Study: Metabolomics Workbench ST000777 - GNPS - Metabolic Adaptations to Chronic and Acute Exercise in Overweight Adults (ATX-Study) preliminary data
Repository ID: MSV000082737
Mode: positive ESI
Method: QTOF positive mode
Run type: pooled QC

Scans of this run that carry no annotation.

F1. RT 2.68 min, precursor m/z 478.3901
88.1134 (402) 478.3864 (999)

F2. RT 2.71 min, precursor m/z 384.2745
57.0783 (37) 227.1238 (73) 384.2719 (999)

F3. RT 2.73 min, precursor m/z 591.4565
339.2392 (62) 531.3264 (193) 591.4626 (999)

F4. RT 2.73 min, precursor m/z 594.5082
88.1147 (28) 171.1001 (26) 279.2353 (76) 391.3674 (110) 449.3639 (171)
463.3644 (87) 523.4453 (23) 532.2459 (23) 541.4500 (94) 559.4658 (999)
559.5071 (48) 576.4708 (73) 577.4710 (312) 577.4993 (165) 594.5106 (72)

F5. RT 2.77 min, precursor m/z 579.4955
59.0647 (31) 125.1012 (17) 185.1141 (7) 303.2155 (18) 458.1973 (33)
492.3184 (34) 519.2379 (109) 519.2579 (89) 521.3985 (23) 525.4672 (23)
543.4719 (59) 561.4578 (20) 561.4860 (298) 579.4968 (999)

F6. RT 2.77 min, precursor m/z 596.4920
100.1128 (109) 137.0614 (216) 164.9224 (44) 199.1658 (60) 263.2393 (41)
279.2245 (38) 392.3682 (51) 403.3478 (86) 403.3620 (231) 405.3777 (51)
518.3669 (39) 525.4704 (156) 536.3650 (66) 536.3797 (59) 538.3894 (33)
543.3692 (43) 543.3922 (60) 543.4736 (357) 560.4625 (81) 561.4915 (999)
578.4984 (212) 579.5039 (212)

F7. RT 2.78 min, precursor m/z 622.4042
104.1019 (223) 184.0722 (999) 340.2484 (161) 506.2911 (984) 562.1211 (415)
562.3429 (691) 622.4014 (854)

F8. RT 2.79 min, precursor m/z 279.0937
54.9876 (80) 88.1150 (40) 98.9756 (790) 149.0163 (52) 149.0264 (183)
158.9962 (678) 159.0336 (999) 201.0450 (517) 205.0890 (246) 219.0267 (127)
219.0558 (234) 219.0706 (63) 219.0865 (340) 279.0963 (839)

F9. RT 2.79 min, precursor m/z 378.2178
98.9746 (24) 182.0921 (17) 182.1053 (44) 256.9686 (66) 257.9684 (187)
279.0997 (55) 363.1961 (78) 378.2233 (999)

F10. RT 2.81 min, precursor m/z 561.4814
501.2837 (249) 502.2971 (999) 543.4878 (173) 561.4749 (440)

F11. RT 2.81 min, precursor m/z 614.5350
83.0832 (61) 133.1069 (77) 149.1302 (27) 161.1303 (47) 175.1491 (30)
177.1666 (30) 179.1800 (60) 183.1739 (30) 185.1189 (41) 189.1629 (31)
193.1614 (52) 245.2328 (111) 263.2397 (326) 281.2480 (999) 299.2568 (375)
317.2697 (842) 532.3774 (120) 561.4831 (306) 579.5023 (444) 597.4733 (91)
597.5148 (326) 614.5334 (464)

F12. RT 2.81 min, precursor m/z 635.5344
59.0597 (39) 355.2161 (999) 633.4299 (129) 635.5266 (280)

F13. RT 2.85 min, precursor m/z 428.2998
73.0306 (37) 88.1138 (54) 100.1108 (72) 102.1311 (128) 165.0918 (28)
271.1533 (261) 271.1763 (47) 383.2715 (226) 428.2995 (999)

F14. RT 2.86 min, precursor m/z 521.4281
184.0729 (345) 486.4044 (187) 521.4344 (999)

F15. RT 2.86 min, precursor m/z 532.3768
133.0841 (23) 473.2997 (262) 515.3534 (133) 530.6772 (22) 532.3803 (999)

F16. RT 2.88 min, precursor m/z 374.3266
67.0550 (21) 83.0920 (92) 107.0863 (26) 247.2387 (198) 265.2505 (553)
339.2895 (999) 339.3159 (185) 357.2039 (143) 357.2814 (143) 357.3007 (635)
374.3210 (438)

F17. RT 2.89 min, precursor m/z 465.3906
88.1126 (40) 238.9526 (33) 465.3970 (999)

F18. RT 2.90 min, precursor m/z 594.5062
277.2119 (45) 279.2327 (136) 389.3426 (71) 391.3437 (72) 393.3269 (36)
405.3391 (36) 405.3634 (109) 419.4115 (74) 463.3915 (39) 475.3843 (79)
478.2660 (40) 487.0536 (100) 523.4417 (62) 523.4513 (103) 541.4656 (332)
559.4759 (999) 576.4748 (65) 577.4963 (771) 594.5048 (143)

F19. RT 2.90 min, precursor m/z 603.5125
323.2777 (142) 543.4006 (110) 585.4662 (26) 603.5173 (999)

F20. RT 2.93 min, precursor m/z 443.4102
102.1264 (57) 172.9778 (25) 174.9324 (75) 195.1950 (26) 198.9557 (80)
218.9149 (84) 322.9864 (102) 323.2254 (999) 339.0040 (302) 383.2466 (223)
407.3759 (497) 425.4028 (39) 443.4127 (133)

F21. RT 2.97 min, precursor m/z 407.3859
56.9066 (999)

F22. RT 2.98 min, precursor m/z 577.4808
137.1288 (36) 301.2544 (160) 435.3525 (64) 495.3055 (137) 541.4563 (287)
559.4578 (401) 559.4728 (146) 577.4785 (999)

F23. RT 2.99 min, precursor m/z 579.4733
59.0625 (21) 59.0685 (62) 263.2410 (44) 274.1992 (89) 415.1674 (549)
519.1992 (245) 561.4890 (999) 579.4728 (605)

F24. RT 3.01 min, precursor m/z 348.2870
98.9847 (263) 113.0609 (61) 174.9965 (140) 176.9844 (198) 177.0001 (51)
252.9963 (153) 254.9899 (169) 330.9924 (170) 331.0085 (481) 348.2922 (999)

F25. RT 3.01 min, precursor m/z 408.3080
57.0778 (30) 149.0231 (808) 195.1154 (223) 221.1783 (356) 250.1767 (537)
391.2853 (999) 406.2930 (242) 408.3085 (554)

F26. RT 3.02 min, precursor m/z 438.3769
169.0243 (498) 169.0332 (86) 239.1479 (51) 239.1599 (153) 421.2722 (999)

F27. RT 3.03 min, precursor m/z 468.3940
133.0852 (48) 283.1751 (340) 367.2760 (149) 405.3678 (376) 433.3730 (475)
451.3675 (198) 468.3917 (999)

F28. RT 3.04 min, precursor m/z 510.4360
59.0621 (70) 104.1077 (280) 133.0817 (106) 177.1171 (81) 184.0722 (441)
367.2822 (234) 492.3735 (203) 493.3927 (203) 493.4232 (203) 510.4348 (999)

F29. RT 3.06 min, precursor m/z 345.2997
57.0728 (100) 153.0675 (164) 181.0141 (447) 252.0082 (210) 252.0519 (42)
262.9810 (343) 283.2584 (223) 283.2698 (67) 327.2884 (888) 327.3032 (144)
328.0063 (479) 328.0309 (48) 328.0815 (999) 328.2111 (96) 345.2981 (678)

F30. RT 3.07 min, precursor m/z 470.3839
57.0744 (30) 327.2879 (428) 435.2962 (999) 453.2987 (170)

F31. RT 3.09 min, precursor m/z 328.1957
77.0379 (126) 98.9852 (334) 133.0864 (166) 216.0301 (70) 283.1705 (242)
283.1833 (236) 311.1745 (592) 311.2845 (127) 328.1965 (999)

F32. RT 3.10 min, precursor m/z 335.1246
149.0190 (70) 335.1262 (999)

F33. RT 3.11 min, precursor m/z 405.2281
59.0652 (46) 405.2326 (999)

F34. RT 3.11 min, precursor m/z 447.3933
313.1970 (51) 327.2161 (362) 374.3066 (415) 447.3873 (999)

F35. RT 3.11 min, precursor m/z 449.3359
59.0617 (176) 104.9918 (25) 367.2814 (999) 376.3246 (95) 389.2591 (602)
449.3373 (651)

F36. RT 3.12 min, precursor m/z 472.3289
209.1129 (27) 315.1772 (149) 472.3288 (999)

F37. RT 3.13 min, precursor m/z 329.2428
98.9846 (392) 174.9909 (324) 176.9898 (92) 217.0269 (22) 250.9977 (132)
252.9887 (28) 252.9998 (142) 329.2422 (999)

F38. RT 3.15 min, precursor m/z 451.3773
451.2476 (105) 451.2738 (17) 451.2960 (154) 451.3315 (17) 451.3748 (999)
451.4103 (78)

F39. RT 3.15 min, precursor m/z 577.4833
99.0793 (10) 149.1344 (26) 177.1647 (21) 277.2256 (26) 279.2374 (61)
307.2653 (27) 391.3652 (31) 405.3815 (150) 413.3406 (42) 419.3834 (32)
435.3593 (44) 449.3592 (171) 457.1772 (22) 463.3787 (22) 517.3608 (42)
541.4534 (49) 541.4850 (24) 559.4358 (25) 559.4731 (493) 560.3993 (37)
577.4885 (999)

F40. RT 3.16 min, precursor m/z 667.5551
309.2085 (999) 323.2250 (827) 341.2470 (28) 353.2359 (27) 365.2373 (31)
383.2477 (183) 607.4958 (606) 649.5023 (29)

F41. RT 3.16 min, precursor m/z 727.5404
309.2103 (187) 323.2277 (99) 383.2558 (72) 443.2667 (205) 607.4998 (183)
667.5174 (999) 727.5432 (140)

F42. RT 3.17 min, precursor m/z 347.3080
71.0848 (26) 98.9817 (47) 98.9894 (62) 174.9912 (371) 209.9434 (226)
247.1486 (49) 254.0049 (224) 269.9746 (51) 329.2860 (283) 330.0182 (999)

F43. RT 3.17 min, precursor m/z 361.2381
164.0755 (275) 240.9900 (999) 301.0747 (372)

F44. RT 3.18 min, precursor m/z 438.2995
113.0034 (128) 169.0250 (534) 421.2724 (999) 438.3011 (349)

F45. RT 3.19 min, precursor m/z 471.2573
327.2964 (135) 328.2853 (136) 436.2715 (39) 454.2961 (60) 471.2557 (999)

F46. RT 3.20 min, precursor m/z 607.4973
59.0635 (37) 262.9866 (117) 323.2269 (999) 547.2519 (507)

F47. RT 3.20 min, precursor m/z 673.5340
315.2178 (28) 329.2449 (999) 367.2823 (222) 389.2560 (127) 389.2769 (31)
613.4027 (39) 613.4272 (39) 613.4987 (155) 673.5310 (767)

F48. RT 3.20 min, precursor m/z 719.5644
413.2737 (999) 659.4415 (81) 719.5748 (85)

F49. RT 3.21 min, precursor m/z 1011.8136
309.2036 (63) 635.4754 (30) 667.5188 (999) 727.4391 (32) 727.5297 (115)
727.5628 (24) 951.7083 (46) 1011.8196 (629)

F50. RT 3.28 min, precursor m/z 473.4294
88.0769 (31) 88.1136 (362) 133.0897 (42) 165.0942 (73) 209.1112 (23)
234.1984 (37) 249.0263 (26) 301.1424 (28) 315.1791 (101) 316.1842 (296)
324.2316 (44) 353.2417 (61) 413.1438 (50) 413.2686 (999) 428.3079 (135)
455.3765 (52) 471.8580 (35) 473.4300 (725)

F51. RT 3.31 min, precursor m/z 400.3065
88.1140 (345) 133.0867 (25) 257.9529 (103) 271.1546 (737) 327.2100 (78)
383.2761 (999)

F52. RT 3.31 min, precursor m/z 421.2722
104.9921 (29) 112.9967 (163) 113.0084 (30) 169.0272 (875) 198.9565 (315)
240.9812 (173) 256.9587 (45) 256.9996 (999) 338.9681 (308) 421.2727 (973)

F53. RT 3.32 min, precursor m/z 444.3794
59.0664 (125) 133.0867 (31) 233.1924 (124) 277.2179 (180) 315.1895 (216)
371.2304 (209) 427.2988 (660) 444.3767 (999)

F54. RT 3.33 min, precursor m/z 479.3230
59.0610 (74) 88.1129 (999) 89.1133 (136) 89.1211 (76)

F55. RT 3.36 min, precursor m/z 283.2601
59.0635 (50) 96.9534 (95) 100.9736 (65) 102.9689 (999) 114.9626 (709)
128.9491 (55) 133.0831 (93) 141.0639 (77) 161.0317 (82) 162.9891 (628)
163.0245 (835) 171.0235 (211) 182.1287 (65) 196.1424 (124) 222.9659 (145)
223.0493 (96) 223.0870 (145) 223.1073 (169) 224.1056 (72) 224.1405 (48)
227.0849 (401) 241.1539 (175)

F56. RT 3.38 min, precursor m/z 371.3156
59.0615 (960) 88.1133 (995) 100.1138 (141) 129.0608 (321) 147.0604 (171)
147.1083 (171) 157.0907 (118) 177.0887 (125) 183.0689 (383) 223.0951 (106)
250.8883 (224) 250.9619 (224) 268.2625 (154) 289.1222 (80) 309.2724 (829)
312.1826 (333) 353.2271 (89) 371.3131 (999)

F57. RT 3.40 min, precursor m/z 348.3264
88.1156 (35) 98.9845 (498) 113.0599 (217) 174.9959 (35) 176.9900 (329)
183.9952 (31) 228.0091 (68) 244.0419 (71) 252.9887 (78) 253.0027 (132)
254.9975 (244) 265.1828 (37) 313.2395 (20) 331.0039 (999) 348.3243 (549)

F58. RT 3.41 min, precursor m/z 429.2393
59.0624 (23) 102.1278 (46) 128.9522 (17) 220.9421 (45) 272.1497 (25)
429.2415 (999)

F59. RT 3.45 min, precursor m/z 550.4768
88.1125 (102) 95.0849 (64) 204.9802 (260) 221.0901 (227) 317.1051 (440)
318.1075 (428) 490.2546 (999) 497.4356 (146) 533.4553 (454) 533.4769 (151)
550.4785 (871)

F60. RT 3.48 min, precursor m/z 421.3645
84.0823 (44) 129.0165 (54) 143.1586 (57) 169.0209 (124) 198.9597 (207)
198.9737 (67) 212.9801 (46) 240.9796 (92) 256.9409 (45) 256.9625 (51)
256.9785 (89) 257.0021 (999) 285.9689 (235) 300.9763 (96) 300.9889 (151)
300.9964 (241) 320.2010 (114) 326.0529 (86) 338.1620 (29) 338.9680 (153)
356.0976 (30) 361.0530 (362)

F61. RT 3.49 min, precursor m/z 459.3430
338.9705 (87) 459.3459 (999)

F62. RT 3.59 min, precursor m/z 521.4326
59.0618 (999)

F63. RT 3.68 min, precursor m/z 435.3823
59.0654 (14) 88.1159 (13) 125.1103 (14) 127.0811 (19) 195.1087 (13)
238.0861 (36) 254.8906 (39) 256.9577 (20) 271.0244 (15) 314.9581 (8)
315.0575 (49) 315.1703 (22) 334.1619 (17) 352.1632 (52) 352.2017 (133)
352.2427 (12) 374.8878 (6) 375.0313 (12) 375.2500 (12) 417.3759 (50)
435.3819 (999)
